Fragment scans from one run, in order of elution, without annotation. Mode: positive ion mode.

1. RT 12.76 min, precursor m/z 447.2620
LARGE, >40% at m/z 281.191	211.113.
MEDIUM, 10-40% at m/z 281.202	279.162	225.134	55.056.
SMALL, <10% at m/z 433.235	406.292	337.844	335.106	282.200	281.224	280.209	262.103	250.974	250.149	247.025	225.120	224.123	212.115	211.133	207.057	201.026	181.094	175.953	171.114	155.053	152.046	107.965	97.103	95.083	94.038.

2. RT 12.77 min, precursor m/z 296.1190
LARGE, >40% at m/z 281.133	281.122	268.133	267.113	266.186	256.263	254.122	253.165	252.178	252.145	238.066	212.117	210.133	151.125	95.051	79.058.
MEDIUM, 10-40% at m/z 279.182	266.102	254.287	241.128	236.210	226.165	226.062	224.142	214.122	211.108	199.035	169.099	134.088	130.126	114.130	114.095	109.107	100.073	97.101	85.027.

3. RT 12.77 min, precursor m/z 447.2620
LARGE, >40% at m/z 211.114.
MEDIUM, 10-40% at m/z 281.189.
SMALL, <10% at m/z 447.256	432.264	407.231	402.319	365.319	341.032	287.132	282.197	281.209	266.192	266.172	265.101	243.215	212.113	187.041	163.033	135.121	125.074	99.083	84.092	83.086.

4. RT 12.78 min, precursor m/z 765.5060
LARGE, >40% at m/z 765.514.
SMALL, <10% at m/z 733.595	731.488	730.958	708.485	708.289	703.351	670.489	663.896	646.262	645.512	622.397	578.214	565.372	548.361	538.437	492.144	485.323	454.122	425.304	404.198	385.434	231.158	182.161.

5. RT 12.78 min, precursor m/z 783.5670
LARGE, >40% at m/z 413.270	393.300.
MEDIUM, 10-40% at m/z 394.302.
SMALL, <10% at m/z 754.002	753.502	745.519	684.792	679.480	615.382	570.111	568.375	547.341	453.388	414.267	413.292	397.835	291.221	288.137	271.198	253.975	247.147	131.065.

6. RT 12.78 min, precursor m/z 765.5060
LARGE, >40% at m/z 765.515.
SMALL, <10% at m/z 736.510	731.495	730.951	724.434	723.488	721.084	719.490	719.311	708.625	705.413	703.330	702.408	686.962	636.894	612.675	602.737	598.329	538.933	508.408	498.466	498.431	493.876	447.116	415.270	412.125	377.316	299.014	295.223	279.059	208.885	131.102	126.138.

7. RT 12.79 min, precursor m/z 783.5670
LARGE, >40% at m/z 413.268	393.325	393.296.
MEDIUM, 10-40% at m/z 737.508	394.318	394.300	260.165.
SMALL, <10% at m/z 775.982	756.475	708.460	691.616	645.358	630.505	545.974	517.244	491.712	491.255	414.290	414.262	401.218	369.131	326.183	313.202	290.166	175.139.

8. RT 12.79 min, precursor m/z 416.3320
LARGE, >40% at m/z 399.388	398.341	381.361	380.336	375.273	329.280	328.312	318.288	205.191	187.147	159.119	149.093	133.099	131.088	95.087	93.076.
MEDIUM, 10-40% at m/z 399.352	398.293	398.263	325.293	273.109	271.210	271.108	233.198	232.128	216.183	213.161	212.154	203.145	190.131	184.128	177.161	151.156	135.118	123.119	105.070.

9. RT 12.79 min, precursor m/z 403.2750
LARGE, >40% at m/z 363.275	363.260	257.221	231.130	177.087	163.059	160.070	151.058	149.047	109.110.
MEDIUM, 10-40% at m/z 354.322	344.182	334.235	317.238	293.237	268.124	255.046	247.162	247.148	243.202	233.143	232.121	231.115	228.179	206.174	206.085	203.102	203.040	191.090	189.073	187.136	161.046	144.099	140.152	106.085	97.104.

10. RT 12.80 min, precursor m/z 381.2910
LARGE, >40% at m/z 381.293	328.325	325.192	233.224	177.165	161.026	151.159	97.105	91.057	81.076	79.060.
MEDIUM, 10-40% at m/z 363.317	301.083	297.265	293.203	278.287	262.254	258.200	249.112	231.175	231.154	225.066	222.153	221.227	205.208	197.131	192.023	136.126	126.108	121.097	118.069	107.084	95.084	93.074	91.050	83.087.

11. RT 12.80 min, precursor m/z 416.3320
LARGE, >40% at m/z 381.349	290.255	234.064	123.121.
MEDIUM, 10-40% at m/z 398.341	380.352	379.352	377.322	356.300	324.264	313.302	311.273	297.260	290.236	287.281	241.196	233.231	220.133	211.154	205.195	190.133	189.168	187.158	176.111	175.111	173.132	163.066	158.109	149.133	138.906	121.102	117.071	109.104	85.107	85.097	77.036.

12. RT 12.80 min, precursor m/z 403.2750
LARGE, >40% at m/z 329.235	315.217	215.077	173.148	97.098.
MEDIUM, 10-40% at m/z 387.287	385.290	363.262	345.245	315.208	297.259	288.190	287.201	259.240	259.169	256.220	254.189	252.137	245.219	208.135	205.072	203.089	200.972	181.079	177.072	176.030	165.052	163.066	154.048	152.154	147.113	143.087	137.136	135.024	123.119	121.099.

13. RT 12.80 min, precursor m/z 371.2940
LARGE, >40% at m/z 129.054	111.046	81.072.
MEDIUM, 10-40% at m/z 344.227	342.301	330.312	299.055	298.167	266.992	259.205	255.136	240.252	203.064	195.128	188.141	178.962	173.105	170.958	146.059	101.041	73.045.

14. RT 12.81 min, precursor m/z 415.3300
LARGE, >40% at m/z 398.354	397.363	397.348	380.333	379.353	379.338	316.282	213.165	211.151	175.115	159.118	147.121	135.119	119.083	105.071	95.090.
MEDIUM, 10-40% at m/z 355.300	254.196	227.192	179.183	177.139	175.150	174.136	165.159	163.114	161.097	157.108	157.102	149.136	149.094	145.103	137.136	133.097	97.098	95.082	69.075.

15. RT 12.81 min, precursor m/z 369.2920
LARGE, >40% at m/z 329.286	177.164	149.064	123.124	95.087.
MEDIUM, 10-40% at m/z 325.337	320.332	305.160	301.137	295.165	288.231	271.209	267.061	221.123	217.161	203.142	193.124	186.078	181.101	177.124	172.127	159.090	151.143	147.092	139.036	137.059	123.110	111.118	111.048	110.101	101.047	81.068	69.076	69.066.

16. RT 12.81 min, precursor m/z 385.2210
LARGE, >40% at m/z 273.122.
MEDIUM, 10-40% at m/z 385.220	368.343	161.003	160.996	102.014.
SMALL, <10% at m/z 344.310	344.243	313.204	301.168	283.153	274.142	261.255	256.133	253.192	231.095	208.997	208.105	203.031	201.118	191.153	185.135	177.073	175.151	175.060	175.006	173.099	172.109	163.054	149.137	133.100	133.076	118.977	104.009	102.002	97.100.

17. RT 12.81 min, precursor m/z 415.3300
LARGE, >40% at m/z 397.360	397.345	379.345	213.169	185.134	175.117	149.138	133.103	95.087.
MEDIUM, 10-40% at m/z 398.353	380.348	375.273	317.290	313.199	299.276	299.237	271.214	253.206	242.209	229.164	225.171	185.149	183.117	175.107	173.137	172.117	159.119	157.112	157.100	137.129	135.118	130.077	121.100	117.067	111.122	81.073.

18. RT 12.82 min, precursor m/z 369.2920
LARGE, >40% at m/z 353.251	337.194	324.231	323.223	303.930	277.962	271.239	258.195	246.092	241.155	235.135	218.167	215.152	207.183	179.101	177.048	175.113	173.076	165.091	161.097	157.108	156.947	137.131	132.057	131.122	125.141	125.026	118.006	113.136	97.100	81.077	69.064.

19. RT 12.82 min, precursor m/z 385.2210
LARGE, >40% at m/z 273.121.
MEDIUM, 10-40% at m/z 274.130	160.996	102.015.
SMALL, <10% at m/z 368.333	349.169	279.220	273.144	256.259	255.122	241.196	231.112	231.097	229.104	203.100	189.163	183.798	179.091	161.997	161.005	159.123	159.033	155.148	149.053	145.898	123.125	118.974	118.965	114.089	84.990	81.071.

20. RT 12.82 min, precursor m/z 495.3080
LARGE, >40% at m/z 439.268	379.247	327.147	176.135.
MEDIUM, 10-40% at m/z 486.105	456.387	455.305	450.842	440.266	440.196	439.722	439.281	394.260	379.260	373.229	359.313	337.200	283.181	281.146	267.119	266.191	255.127	216.924	211.058	207.144	184.070	177.108	133.087	89.057.

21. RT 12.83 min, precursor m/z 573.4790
LARGE, >40% at m/z 236.160.
MEDIUM, 10-40% at m/z 236.171.
SMALL, <10% at m/z 545.377	528.250	516.357	514.372	489.351	487.382	476.800	453.351	438.254	433.434	411.347	404.315	284.314	237.169	237.153	189.105	157.090	149.092	139.040.

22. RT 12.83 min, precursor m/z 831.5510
LARGE, >40% at m/z 831.550.
MEDIUM, 10-40% at m/z 355.083.
SMALL, <10% at m/z 815.656	815.197	813.483	790.882	789.996	785.525	780.975	773.312	750.205	728.500	686.460	642.902	606.364	603.352	577.137	558.004	505.056	429.096	429.082	427.247	416.063	401.282	373.194	355.067	333.253	281.059	277.143	221.093	195.126	147.068	89.057.

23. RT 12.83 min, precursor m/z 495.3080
LARGE, >40% at m/z 465.026	455.243	440.267	439.285	439.262	421.236	413.329	398.173	393.279	384.157	379.259	328.145	327.137	282.137	280.152	267.111	208.058	181.088	177.120	151.005	145.934	133.087.
MEDIUM, 10-40% at m/z 285.186	128.066	89.064.

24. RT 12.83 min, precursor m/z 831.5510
LARGE, >40% at m/z 831.542.
MEDIUM, 10-40% at m/z 503.116	429.090	355.069	281.054.
SMALL, <10% at m/z 765.549	760.800	703.482	692.429	686.699	672.527	661.514	642.929	616.028	599.394	593.173	519.273	503.102	503.077	418.100	415.036	356.069	293.189	281.032	243.135	221.087	191.994.

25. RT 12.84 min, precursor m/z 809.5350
LARGE, >40% at m/z 809.540.
SMALL, <10% at m/z 746.499	708.394	677.131	664.443	649.369	642.918	589.162	587.380	577.378	561.275	543.257	536.352	485.431	439.291	432.252	429.832	413.478	407.276	290.216	269.194	108.087.

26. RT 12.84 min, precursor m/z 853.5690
LARGE, >40% at m/z 853.562.
MEDIUM, 10-40% at m/z 415.310.
SMALL, <10% at m/z 807.518	799.547	761.959	737.984	727.926	685.367	670.458	656.005	623.425	586.433	482.262	385.193	293.109	249.032.

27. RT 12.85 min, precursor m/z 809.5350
LARGE, >40% at m/z 809.533.
SMALL, <10% at m/z 807.255	774.013	752.469	738.419	724.524	710.351	693.436	677.423	670.468	668.878	653.424	642.417	627.274	618.356	612.420	609.373	508.381	449.133	293.204	221.139	175.133	166.125.

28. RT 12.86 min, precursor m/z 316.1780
LARGE, >40% at m/z 301.184	287.172	193.166	189.157.
MEDIUM, 10-40% at m/z 299.224	288.180	273.154	272.156	260.174	259.133	255.164	232.115	217.105	213.038	212.125	212.117	204.140	200.154	192.091	191.075	190.073	188.116	185.133	176.055	95.082.

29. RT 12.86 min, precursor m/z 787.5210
LARGE, >40% at m/z 787.521.
SMALL, <10% at m/z 769.576	769.490	767.480	750.737	747.386	706.950	672.004	607.407	598.405	576.397	561.406	505.450	454.780	434.325	429.967	422.853	417.219	414.271	405.282	336.754	314.249	313.100	283.161	259.137	193.142	159.065	123.938	117.093	108.083	107.088	73.031.

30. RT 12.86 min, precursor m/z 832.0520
LARGE, >40% at m/z 582.888	355.081	355.061.
MEDIUM, 10-40% at m/z 814.787	787.491	779.288	772.659	766.525	659.370	637.100	577.132	549.128	504.109	503.113	448.286	440.477	429.319	429.072	356.074	356.062	343.296	341.025	305.213	282.063	281.047	207.115	207.040	190.164	117.092.
SMALL, <10% at m/z 281.061.

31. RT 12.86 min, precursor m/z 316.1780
LARGE, >40% at m/z 316.181	301.184	192.085	149.034.
MEDIUM, 10-40% at m/z 314.156	300.183	273.147	272.140	262.140	246.116	245.129	191.064	171.084	162.033	148.020	137.137	107.087	91.054	69.069	62.986.

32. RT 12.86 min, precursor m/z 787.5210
LARGE, >40% at m/z 787.529.
SMALL, <10% at m/z 780.146	774.003	773.927	772.856	759.004	757.494	741.388	738.409	732.449	730.882	703.611	684.128	665.403	657.933	645.272	640.425	634.957	598.395	573.208	551.616	524.241	475.180	411.228	389.289	316.297	290.071	283.034	275.171	271.280	211.117	173.159	131.071	101.101	59.048.

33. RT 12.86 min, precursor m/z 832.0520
LARGE, >40% at m/z 832.052.
MEDIUM, 10-40% at m/z 355.069	281.060	221.096.
SMALL, <10% at m/z 815.514	791.498	786.483	755.515	751.027	653.469	649.334	632.017	620.405	577.145	576.394	563.075	555.249	504.111	503.098	477.183	439.831	371.108	356.089	356.078	355.082	330.294	295.096	282.061	281.045	222.094	221.082	218.111	147.059	101.058.

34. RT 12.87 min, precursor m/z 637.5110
LARGE, >40% at m/z 628.052	625.484	610.384	609.387	597.294	578.409	539.357	471.308	466.303	465.237	447.279	438.348	437.305	419.072	416.121	397.234	396.241	393.213	369.264	363.146	350.276	336.295	314.188	295.167	294.231	291.222	286.169	234.147	227.228	177.106	157.120	141.166.

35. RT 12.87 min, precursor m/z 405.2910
LARGE, >40% at m/z 387.324	371.139	349.312	326.304	243.215	235.156	232.224	231.217	176.162.
MEDIUM, 10-40% at m/z 390.298	387.304	378.284	365.212	348.021	333.002	309.240	305.196	280.144	272.244	269.196	265.155	234.121	229.187	227.149	219.112	207.212	191.103	179.060	172.177	163.154	159.120	151.050	133.064	122.950	119.088	107.093.

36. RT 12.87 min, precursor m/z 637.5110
LARGE, >40% at m/z 637.509.
MEDIUM, 10-40% at m/z 281.158	256.199.
SMALL, <10% at m/z 614.358	610.375	598.369	597.394	523.290	480.117	464.295	459.334	448.029	443.345	438.405	424.032	400.827	348.192	345.744	335.041	325.087	324.192	295.182	283.180	279.159	233.178	206.121	125.138	59.048.

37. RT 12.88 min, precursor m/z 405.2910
LARGE, >40% at m/z 405.292	193.105	147.121	109.103.
MEDIUM, 10-40% at m/z 389.311	387.322	365.265	365.124	364.276	359.269	359.167	355.345	344.233	328.262	290.313	281.180	275.189	273.251	261.145	243.170	236.253	234.163	234.138	209.093	197.116	191.181	189.067	187.149	149.026	147.113	135.125	123.117	120.090	82.945	70.065.

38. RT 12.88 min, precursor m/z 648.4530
LARGE, >40% at m/z 603.429	601.065	561.420	532.888	447.216	375.092	371.193	319.247	175.130	117.098	117.088.
MEDIUM, 10-40% at m/z 601.423	591.868	544.436	506.496	503.486	462.283	441.107	373.234	322.137	303.143	279.106	234.166	233.177	229.104	224.195	212.113	193.088	137.103	133.087	108.085.

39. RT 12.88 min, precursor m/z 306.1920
LARGE, >40% at m/z 289.177	280.145	278.188	262.156	249.159	249.147	247.220	221.081	161.137	148.074	109.069	81.069.
MEDIUM, 10-40% at m/z 267.004	263.168	223.071	222.130	175.110	175.029	125.978.

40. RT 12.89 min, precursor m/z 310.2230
LARGE, >40% at m/z 294.132	282.129	281.133	280.206	266.111	251.909	239.244	238.155	214.168	171.099	161.120	133.096	111.115	97.103	86.107	57.071.
MEDIUM, 10-40% at m/z 280.122	250.072	239.161	224.142	218.159	213.162	208.073	198.128	128.106	95.087	91.053	83.088.

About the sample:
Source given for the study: cover crops
Preparation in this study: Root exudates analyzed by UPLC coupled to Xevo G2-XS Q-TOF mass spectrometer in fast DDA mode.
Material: root exudate
Study: CoverCrop RootExudates LCMS/MS DDA
Repository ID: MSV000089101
